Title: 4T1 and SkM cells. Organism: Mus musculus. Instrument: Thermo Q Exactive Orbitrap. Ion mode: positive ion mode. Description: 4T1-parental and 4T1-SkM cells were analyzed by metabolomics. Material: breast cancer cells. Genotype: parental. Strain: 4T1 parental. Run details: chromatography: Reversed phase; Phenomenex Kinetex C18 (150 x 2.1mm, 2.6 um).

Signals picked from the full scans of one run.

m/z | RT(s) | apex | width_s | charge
223.988 | 107 | 6.7e5 | 4 | -
287.232 | 107 | 6.6e5 | 1 | -
132.035 | 107 | 6.1e5 | 3 | -
111.020 | 108 | 1.7e7 | 6 | -
112.018 | 108 | 6.5e6 | 5 | -
156.991 | 108 | 5.6e6 | 5 | 1
139.988 | 108 | 3.4e6 | 6 | 1
154.990 | 108 | 2.3e6 | 9 | 1
181.014 | 108 | 1.2e6 | 4 | -
375.285 | 108 | 1.1e6 | 1 | -
90.507 | 108 | 1.0e6 | 5 | -
212.143 | 108 | 8.0e5 | 74 | -
315.143 | 108 | 7.8e5 | 3 | -
198.017 | 108 | 7.0e5 | 3 | 1
153.993 | 108 | 6.1e5 | 5 | -
180.044 | 108 | 6.0e5 | 4 | -
171.149 | 108 | 5.0e5 | 74 | -
84.057 | 108 | 9.5e5 | 4 | -
102.091 | 108 | 7.2e5 | 5 | -
299.149 | 109 | 1.6e8 | 1 | 1
135.080 | 109 | 6.4e7 | 1 | 1
165.076 | 109 | 5.4e7 | 1 | 1
316.175 | 109 | 3.3e7 | 1 | 1
321.130 | 109 | 2.5e7 | 2 | 1
415.211 | 109 | 2.0e7 | 1 | 1
619.272 | 109 | 1.5e7 | 1 | 1
107.085 | 109 | 8.2e6 | 1 | 1
344.206 | 109 | 8.0e6 | 2 | 1
129.055 | 109 | 7.4e6 | 1 | 1
119.085 | 109 | 7.3e6 | 1 | 1
614.317 | 109 | 6.4e6 | 1 | 1
147.065 | 109 | 5.9e6 | 1 | 1
327.108 | 109 | 4.8e6 | 2 | 2
476.179 | 109 | 4.5e6 | 1 | 2
318.122 | 109 | 4.1e6 | 2 | 2
467.192 | 109 | 4.0e6 | 1 | 1
281.138 | 109 | 3.2e6 | 1 | 1
210.078 | 109 | 3.1e6 | 3 | 2
189.565 | 109 | 2.6e6 | 3 | 2
132.081 | 109 | 2.5e6 | 1 | 1
176.107 | 109 | 2.1e6 | 1 | 1
219.064 | 109 | 2.1e6 | 3 | 2
328.105 | 109 | 1.8e6 | 2 | 2
616.263 | 109 | 1.7e6 | 1 | -
105.070 | 109 | 1.6e6 | 1 | -
183.086 | 109 | 1.5e6 | 1 | -
326.108 | 109 | 1.3e6 | 2 | 2
625.752 | 109 | 1.3e6 | 1 | -
262.022 | 109 | 1.2e6 | 2 | 1
91.054 | 109 | 1.1e6 | 1 | -
475.179 | 109 | 1.1e6 | 1 | 2
337.104 | 109 | 8.1e5 | 2 | -
85.028 | 109 | 7.5e5 | 1 | -
220.062 | 109 | 6.9e5 | 3 | 2
173.096 | 109 | 6.4e5 | 1 | -
188.092 | 109 | 5.5e5 | 1 | -
325.610 | 109 | 5.0e5 | 1 | -
118.065 | 109 | 4.9e5 | 1 | -
198.551 | 109 | 9.2e5 | 2 | 2
172.133 | 109 | 9.2e5 | 2 | -
174.185 | 110 | 8.6e6 | 2 | 1
83.060 | 110 | 1.5e8 | 12 | 1
218.211 | 110 | 1.2e7 | 2 | 1
234.206 | 110 | 7.7e6 | 1 | 1
278.232 | 110 | 6.5e6 | 1 | 1
262.237 | 110 | 5.5e6 | 2 | 1
84.057 | 110 | 1.2e6 | 3 | 1
322.258 | 110 | 7.8e5 | 1 | 1
131.533 | 110 | 5.1e6 | 6 | -
74.096 | 110 | 4.9e6 | 10 | 1
132.531 | 110 | 2.0e6 | 5 | -
167.013 | 110 | 1.1e6 | 4 | 1
306.263 | 110 | 9.1e5 | 1 | 1
273.167 | 110 | 8.3e5 | 1 | 1
251.185 | 110 | 6.9e5 | 2 | 1
198.149 | 111 | 8.8e5 | 1 | -
227.154 | 111 | 6.8e5 | 2 | -
216.159 | 111 | 6.1e5 | 1 | -
114.073 | 111 | 8.2e5 | 8 | -
230.175 | 114 | 1.5e6 | 1 | 1
97.076 | 114 | 1.5e6 | 9 | 1
212.164 | 114 | 1.5e6 | 1 | 1
84.057 | 114 | 9.6e5 | 7 | -
105.042 | 114 | 8.0e5 | 9 | -
359.254 | 114 | 6.4e5 | 1 | -
403.280 | 114 | 6.0e5 | 1 | 1
183.078 | 115 | 7.7e5 | 2 | -
315.228 | 115 | 1.3e6 | 2 | 1
232.190 | 115 | 6.6e5 | 1 | -
360.285 | 115 | 6.4e5 | 2 | -
200.164 | 116 | 5.3e5 | 2 | 1
244.190 | 116 | 6.9e6 | 1 | 1
226.180 | 116 | 5.3e6 | 1 | 1
289.248 | 116 | 6.9e5 | 1 | -
266.172 | 116 | 6.9e5 | 1 | 1
306.264 | 117 | 2.2e6 | 2 | 1
202.216 | 117 | 4.3e6 | 2 | 1
290.269 | 117 | 2.2e6 | 2 | 1
262.237 | 117 | 1.9e6 | 2 | 1
246.242 | 118 | 6.0e6 | 2 | 1
760.585 | 118 | 6.1e5 | 10 | 1
228.196 | 122 | 2.4e6 | 2 | 1
415.211 | 124 | 5.7e6 | 2 | 1
432.237 | 124 | 1.6e6 | 2 | 1
460.269 | 124 | 1.2e6 | 2 | 1
437.193 | 124 | 8.7e5 | 2 | 1
119.085 | 124 | 4.9e5 | 2 | 1
158.154 | 125 | 6.0e5 | 2 | 1
288.253 | 130 | 6.9e5 | 2 | 1
274.273 | 227 | 7.4e6 | 2 | 1
230.248 | 227 | 3.3e6 | 2 | 1
89.068 | 227 | 3.0e6 | 2 | -
318.300 | 227 | 1.6e6 | 3 | 1
216.922 | 227 | 9.6e5 | 2 | -
340.282 | 227 | 8.9e5 | 1 | 1
384.308 | 227 | 7.2e5 | 1 | -
80.948 | 227 | 6.4e5 | 1 | -
362.326 | 227 | 5.6e5 | 4 | 1
104.107 | 227 | 5.5e5 | 2 | -
296.256 | 227 | 5.4e5 | 1 | -
105.042 | 227 | 1.6e7 | 1 | 1
124.087 | 227 | 1.4e7 | 2 | 1
226.951 | 227 | 8.7e6 | 1 | -
153.139 | 227 | 6.8e6 | 3 | 1
90.977 | 227 | 6.1e6 | 1 | -
101.071 | 227 | 5.1e6 | 2 | 1
158.964 | 227 | 3.3e6 | 1 | -
150.128 | 227 | 2.3e6 | 3 | -
69.045 | 227 | 2.1e6 | 1 | -
294.939 | 227 | 2.1e6 | 1 | -
122.096 | 227 | 1.3e6 | 2 | 1
136.112 | 227 | 7.0e5 | 3 | 1
242.925 | 227 | 5.7e5 | 1 | -
74.096 | 228 | 4.6e7 | 2 | 1
247.166 | 228 | 7.1e6 | 2 | 1
97.076 | 228 | 1.3e6 | 10 | 1
306.894 | 228 | 1.0e6 | 1 | -
238.907 | 228 | 8.3e5 | 1 | -
165.113 | 228 | 6.5e5 | 2 | -
186.222 | 228 | 5.2e5 | 3 | -
100.112 | 228 | 4.9e5 | 3 | -
207.017 | 228 | 2.0e7 | 2 | 1
132.035 | 228 | 1.4e7 | 3 | -
144.982 | 228 | 1.3e7 | 2 | 1
133.530 | 228 | 7.3e6 | 2 | -
332.916 | 228 | 3.6e6 | 1 | -
99.512 | 228 | 2.8e6 | 3 | -
132.032 | 228 | 2.6e6 | 2 | -
334.911 | 228 | 2.4e6 | 2 | 1
120.025 | 228 | 1.8e6 | 2 | -
134.530 | 228 | 1.8e6 | 2 | -
69.993 | 228 | 1.1e6 | 2 | -
211.010 | 228 | 9.3e5 | 2 | -
134.032 | 228 | 7.6e5 | 2 | -
167.986 | 228 | 6.7e5 | 3 | -
138.541 | 228 | 5.6e5 | 3 | -
152.047 | 228 | 5.5e5 | 3 | -
329.918 | 228 | 5.1e5 | 2 | -
291.889 | 228 | 5.1e5 | 2 | -
322.886 | 228 | 4.9e5 | 2 | -
111.020 | 229 | 2.8e8 | 3 | -
131.533 | 229 | 1.5e8 | 3 | -
130.159 | 229 | 1.2e8 | 2 | 1
112.018 | 229 | 1.1e8 | 3 | 1
139.988 | 229 | 9.8e7 | 2 | 1
132.531 | 229 | 5.9e7 | 3 | -
184.985 | 229 | 4.9e7 | 2 | 1
181.014 | 229 | 4.3e7 | 2 | 1
156.991 | 229 | 3.3e7 | 3 | 1
111.522 | 229 | 2.2e7 | 3 | -
90.507 | 229 | 1.8e7 | 3 | -
226.012 | 229 | 1.7e7 | 2 | 1
113.017 | 229 | 1.4e7 | 3 | -
112.519 | 229 | 7.0e6 | 3 | -
91.504 | 229 | 6.5e6 | 2 | -
198.017 | 229 | 5.2e6 | 3 | 1
133.033 | 229 | 4.8e6 | 2 | -
143.981 | 229 | 4.2e6 | 2 | -
185.983 | 229 | 4.0e6 | 3 | -
215.983 | 229 | 3.7e6 | 3 | 1
182.022 | 229 | 3.6e6 | 2 | -
140.996 | 229 | 3.5e6 | 2 | -
112.518 | 229 | 2.9e6 | 3 | -
181.988 | 229 | 2.6e6 | 3 | -
98.961 | 229 | 2.6e6 | 2 | -
188.978 | 229 | 2.4e6 | 2 | -
142.991 | 229 | 1.6e6 | 2 | 1
208.015 | 229 | 1.5e6 | 2 | -
143.959 | 229 | 1.5e6 | 3 | -
165.991 | 229 | 1.4e6 | 2 | -
142.984 | 229 | 1.3e6 | 2 | -
184.018 | 229 | 1.3e6 | 2 | -
113.518 | 229 | 1.2e6 | 3 | -
91.006 | 229 | 1.2e6 | 4 | -
100.510 | 229 | 1.1e6 | 3 | -
145.980 | 229 | 1.1e6 | 2 | -
100.956 | 229 | 1.1e6 | 2 | -
230.005 | 229 | 1.1e6 | 2 | -
118.028 | 229 | 1.0e6 | 3 | -
89.008 | 229 | 1.0e6 | 4 | -
